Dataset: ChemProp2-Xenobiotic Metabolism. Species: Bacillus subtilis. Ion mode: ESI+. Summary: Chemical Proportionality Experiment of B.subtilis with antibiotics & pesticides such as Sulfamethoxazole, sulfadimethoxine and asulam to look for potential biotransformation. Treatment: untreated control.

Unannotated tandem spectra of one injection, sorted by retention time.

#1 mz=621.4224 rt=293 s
74.097:999 183.163:475 621.419:168 185.160:98 147.186:87 586.065:32 613.679:29 475.334:27

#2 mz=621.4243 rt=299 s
74.097:999 621.417:664 183.163:505 219.244:147 59.050:97 147.186:91 185.159:78 424.141:59 420.079:51 310.880:50 145.938:47 172.120:44 84.998:42

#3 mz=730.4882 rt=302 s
74.097:999 183.162:908 185.159:187 147.186:141 59.050:120 303.327:98 575.691:68

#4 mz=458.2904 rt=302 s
74.097:999 133.065:117 57.071:112

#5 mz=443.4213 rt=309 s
74.097:999 57.071:123 158.060:76 303.341:58 150.838:37 110.851:34 53.079:31

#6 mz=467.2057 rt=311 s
467.203:999 198.965:828 355.080:731 311.090:464 242.955:378 62.982:287 74.097:72 51.911:40 355.033:39 80.948:26 224.943:21 356.951:21

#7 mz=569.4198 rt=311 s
74.097:999 217.263:210 57.070:100 303.336:65 403.398:31 75.930:25 506.273:24 178.803:22

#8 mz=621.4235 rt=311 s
74.097:999 183.162:471 621.417:315 219.278:207 185.159:112 59.050:107 147.186:93 61.016:35

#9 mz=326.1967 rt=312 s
171.014:999 237.097:403 303.181:237 155.019:184 153.003:143 221.102:136 194.030:47 137.009:32 219.087:30 260.113:23 285.171:20

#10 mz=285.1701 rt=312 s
171.014:999 155.019:182 237.097:171 153.004:107 221.103:71 194.030:57 137.009:26

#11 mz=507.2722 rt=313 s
507.270:999 217.914:301 57.034:165 59.050:145 303.335:81 81.031:68 233.043:59 74.097:57 160.073:52 286.823:47 75.970:42 89.060:41

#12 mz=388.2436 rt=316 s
62.982:999 388.243:947 358.233:872 340.223:137 370.233:69 314.244:22 74.097:20

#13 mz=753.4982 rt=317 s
388.243:999 358.233:443 62.982:184 753.495:148 340.223:67 59.050:44 388.302:39 587.936:30 492.832:29 234.910:28 273.342:28 105.136:26 82.955:25

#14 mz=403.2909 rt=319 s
74.097:999 62.982:543 359.236:507 183.163:74 341.226:70 358.231:45 147.186:32 185.160:28 57.071:26

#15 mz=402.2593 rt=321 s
358.233:999 62.982:959 402.260:637 74.097:231 340.222:144 372.249:96 75.100:52 384.249:49 80.948:26 314.245:25 183.163:20

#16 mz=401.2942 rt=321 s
74.097:999 183.162:121 147.186:32 343.222:26 57.071:26 80.948:24

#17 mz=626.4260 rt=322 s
74.097:999 59.050:277 101.060:102 508.274:85 57.071:84 303.342:71 80.948:57 183.163:48 608.425:46 326.288:45 75.040:40

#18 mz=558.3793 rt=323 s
74.097:999 133.101:185 57.071:115 149.096:40 171.102:31 85.065:24 91.055:22

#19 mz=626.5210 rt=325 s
74.097:999 59.050:152 57.071:106 89.060:32 117.092:25 133.086:23 57.034:22

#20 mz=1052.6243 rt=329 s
1052.623:999 710.443:260 1034.608:259 365.253:162 670.452:144 369.139:136 498.267:113 289.150:101 286.114:99 453.245:99 692.438:66 688.460:65 1016.604:62 711.406:57 375.236:52 116.954:46 476.289:41 387.236:41

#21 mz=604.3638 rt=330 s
74.097:999 119.086:553 57.071:131 133.065:114 222.950:72 59.050:49 80.949:34 172.999:27

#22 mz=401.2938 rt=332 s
74.097:999 183.162:131 217.983:101 217.957:37 147.186:26 303.334:23 57.071:21

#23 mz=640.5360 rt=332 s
74.097:999 57.071:131 217.883:123 59.050:95 89.060:46 133.086:35 303.327:22

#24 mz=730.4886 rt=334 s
74.097:999 183.162:869 185.159:166 147.186:122 59.050:94 292.229:40 403.291:26 218.089:25 57.071:25 294.225:24 401.293:22

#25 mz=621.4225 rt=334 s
74.097:999 183.162:514 185.159:131 147.186:88 59.050:59

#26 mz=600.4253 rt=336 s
74.097:999 133.101:146 57.071:110 303.317:40 153.091:34 89.060:26 133.091:23

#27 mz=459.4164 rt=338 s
74.097:999 57.071:121 132.055:102 303.338:36

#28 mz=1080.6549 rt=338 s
1080.653:999 1062.646:330 738.475:229 698.482:146 365.253:140 369.142:137 498.269:120 286.114:96 289.150:90 453.246:62 729.413:60 1044.642:60 476.285:53 303.350:48 387.234:43 716.498:43 764.494:42 120.070:40

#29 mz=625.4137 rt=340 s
74.097:999 185.159:360 183.162:201 59.050:157 147.185:76 303.325:50 57.034:41

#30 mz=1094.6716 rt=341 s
1094.673:999 1076.649:290 752.487:224 498.265:130 369.139:115 712.488:113 365.251:106 289.149:98 453.245:96 286.113:84 729.407:61 711.406:61 730.506:60 303.325:56 476.288:49 512.193:41 269.085:39 410.234:39

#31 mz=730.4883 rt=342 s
74.097:999 183.162:813 185.159:150 147.186:119 59.050:53 292.230:42 57.071:24

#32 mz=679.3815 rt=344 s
132.055:999 74.097:650 59.050:473 134.052:186 183.163:151 241.121:136 205.145:130 243.118:105 96.079:101 117.091:101 350.186:97 352.182:88 57.034:73 147.187:46 87.045:45 185.160:43 224.741:42 101.060:40

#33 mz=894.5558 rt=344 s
183.163:999 74.097:857 185.160:318 403.291:222 147.185:177 401.294:175 303.321:103 292.227:46 184.166:40 720.463:37 294.224:37 401.345:34 467.310:32 405.288:31 856.800:31 725.395:28

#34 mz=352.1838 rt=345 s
74.097:999 132.055:440 134.052:244 96.079:193 224.745:50 207.804:28 200.823:26 103.896:25 95.011:24 70.932:23 141.926:23 153.158:21

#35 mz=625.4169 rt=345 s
74.097:999 185.159:334 183.163:278 147.185:104 59.050:43 75.100:37 303.324:24 167.136:21 94.083:21

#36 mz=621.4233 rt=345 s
74.097:999 183.162:575 185.159:145 147.186:100 59.050:51

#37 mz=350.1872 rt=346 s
74.097:999 132.055:821 96.079:183 303.312:41 57.071:35 303.345:31 64.017:29 92.869:28 254.285:27 215.039:27

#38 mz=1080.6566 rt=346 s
1080.656:999 1062.643:290 738.471:242 369.140:165 498.265:139 698.476:135 365.250:117 453.242:112 289.150:111 286.112:91 303.327:85 1044.634:81 375.236:70 387.153:54 764.482:52 138.889:46 473.238:45 131.833:42

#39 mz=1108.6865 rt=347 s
1108.686:999 1090.674:248 766.506:215 365.252:162 369.140:134 726.515:130 286.115:119 289.149:103 498.266:100 453.246:87 711.409:56 744.523:53 729.414:48 748.497:48 1072.663:47 476.284:39 387.235:34 172.035:33

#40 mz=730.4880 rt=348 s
74.097:999 183.162:838 185.159:163 147.186:126 59.050:85 292.228:48 401.293:20

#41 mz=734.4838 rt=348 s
74.097:999 185.159:474 183.163:472 147.186:123 294.225:50 184.165:48 303.335:43 75.100:27 59.050:25 405.285:23

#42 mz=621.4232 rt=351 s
74.097:999 183.162:498 185.159:126 147.186:97

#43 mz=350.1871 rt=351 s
74.097:999 132.055:707 96.079:172 303.342:46 52.013:24 56.018:23 54.922:22 66.052:21 57.071:21

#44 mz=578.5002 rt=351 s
74.097:999 59.050:244 303.344:158 57.071:101 303.308:89 413.356:64 56.066:61 141.046:59

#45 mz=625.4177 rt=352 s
74.097:999 185.159:345 183.162:299 59.050:215 147.185:96 224.750:49 117.091:34 75.101:28 369.279:27 303.867:26 135.082:24 88.064:23 63.069:22

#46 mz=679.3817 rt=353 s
132.055:999 74.097:718 134.052:207 183.162:199 205.143:191 59.050:133 241.121:109 350.184:106 96.079:83 243.119:62 303.336:56 473.767:51 212.847:49 166.964:49 177.924:48

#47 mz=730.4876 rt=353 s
74.097:999 183.162:900 185.159:177 147.186:145 59.050:96 101.060:82 292.228:38 401.294:27 117.091:26 57.034:22 294.226:21

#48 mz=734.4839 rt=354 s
74.097:999 183.162:466 185.159:390 147.186:100 303.336:84 59.050:55 294.224:34 75.100:31 305.312:26

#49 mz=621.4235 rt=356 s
74.097:999 183.162:676 185.159:138 147.186:128 303.315:45 621.419:43 303.349:41 59.050:37 250.182:24 64.032:22 231.281:21 174.084:21

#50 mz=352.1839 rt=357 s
74.097:999 132.055:417 134.052:255 80.948:246 90.977:166 96.079:146 129.988:91 303.337:88 158.964:43

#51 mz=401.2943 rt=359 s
74.097:999 183.162:114 80.948:101 129.988:52 217.870:43 90.977:32 147.187:31

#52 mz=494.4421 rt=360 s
74.097:999 303.344:136 57.071:120 72.987:44 78.953:43

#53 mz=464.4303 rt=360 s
74.097:999 217.242:454 57.071:145 303.331:110 60.885:50 70.066:48 217.221:46

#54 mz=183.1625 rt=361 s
74.097:999 113.964:140 57.071:91 131.974:64 72.938:30 159.970:25 70.066:24

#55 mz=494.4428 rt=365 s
74.097:999 303.329:97 57.070:92 114.156:44 343.341:41

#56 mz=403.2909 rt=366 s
74.097:999 80.948:215 82.945:117 90.977:93 183.162:64 129.987:48 303.322:47 200.966:34 185.158:29 384.771:26

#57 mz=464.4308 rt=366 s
74.097:999 217.236:249 217.263:220 57.071:141 89.060:127 303.335:107 303.300:65 265.874:57 61.011:49

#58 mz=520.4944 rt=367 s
74.097:999 174.128:120 57.071:104 90.978:47 80.949:45 76.098:39 87.114:38 443.062:32 277.149:31

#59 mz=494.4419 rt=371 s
74.097:999 217.783:308 57.070:118 303.339:85

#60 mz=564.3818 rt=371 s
74.097:999 217.254:138 57.071:121 217.227:57 303.322:41 564.376:33 474.431:24 368.276:23

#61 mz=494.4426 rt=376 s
74.097:999 219.277:172 219.251:111 57.070:92 185.788:54 124.993:48 329.995:48

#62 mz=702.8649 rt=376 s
226.952:999 90.977:756 158.964:646 218.822:147 129.988:105 59.050:62 265.962:41 362.928:38 256.201:34 204.209:33 652.182:31 199.132:26

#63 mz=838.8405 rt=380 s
226.952:999 158.964:476 90.977:474 362.925:203 59.050:134 129.988:76 74.097:67 430.909:66 294.939:52 265.961:45 222.233:40

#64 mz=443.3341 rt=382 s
443.334:999 217.870:177 217.897:108 121.065:81 323.306:69 303.320:56 71.878:37

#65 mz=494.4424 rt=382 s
74.097:999 303.324:155 57.071:131 370.062:62 190.836:54 178.005:51 217.278:48

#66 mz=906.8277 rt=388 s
226.952:999 158.964:485 90.977:421 362.925:164 303.337:94 430.912:88 129.988:86 294.941:51 226.927:50 617.577:40 593.796:40 900.189:39 382.149:37

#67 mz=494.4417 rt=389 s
74.097:999 57.071:115 303.343:103 303.309:65 301.960:49

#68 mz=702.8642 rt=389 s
226.951:999 158.964:690 90.977:645 129.988:56 59.050:49 362.924:47 226.977:37 89.060:27 294.938:20

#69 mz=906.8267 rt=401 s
226.952:999 158.964:476 90.977:421 362.926:227 430.914:81 294.940:45 129.988:35 265.964:30 242.192:27 73.100:27 743.552:26 538.783:25 76.987:24 112.850:24

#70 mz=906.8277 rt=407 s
226.952:999 158.964:477 90.977:406 362.927:191 430.913:75 303.336:65 129.988:30 294.939:27 141.885:21

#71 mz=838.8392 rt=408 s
226.952:999 90.977:506 158.964:497 362.927:187 430.913:73 303.336:69 294.940:54 59.050:49 129.988:25 74.097:23 339.746:21

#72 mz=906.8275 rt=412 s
226.952:999 158.964:516 90.977:450 362.926:224 430.917:115 303.334:104 294.938:79 129.988:39 248.162:24 723.889:23 242.968:21

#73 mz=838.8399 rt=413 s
226.952:999 90.977:471 158.964:458 362.926:193 294.939:58 430.912:46 129.988:26 59.050:25 303.317:25

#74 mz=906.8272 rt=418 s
226.952:999 158.964:473 90.977:416 362.926:224 430.915:77 294.939:51 265.961:25 129.987:25 150.952:21
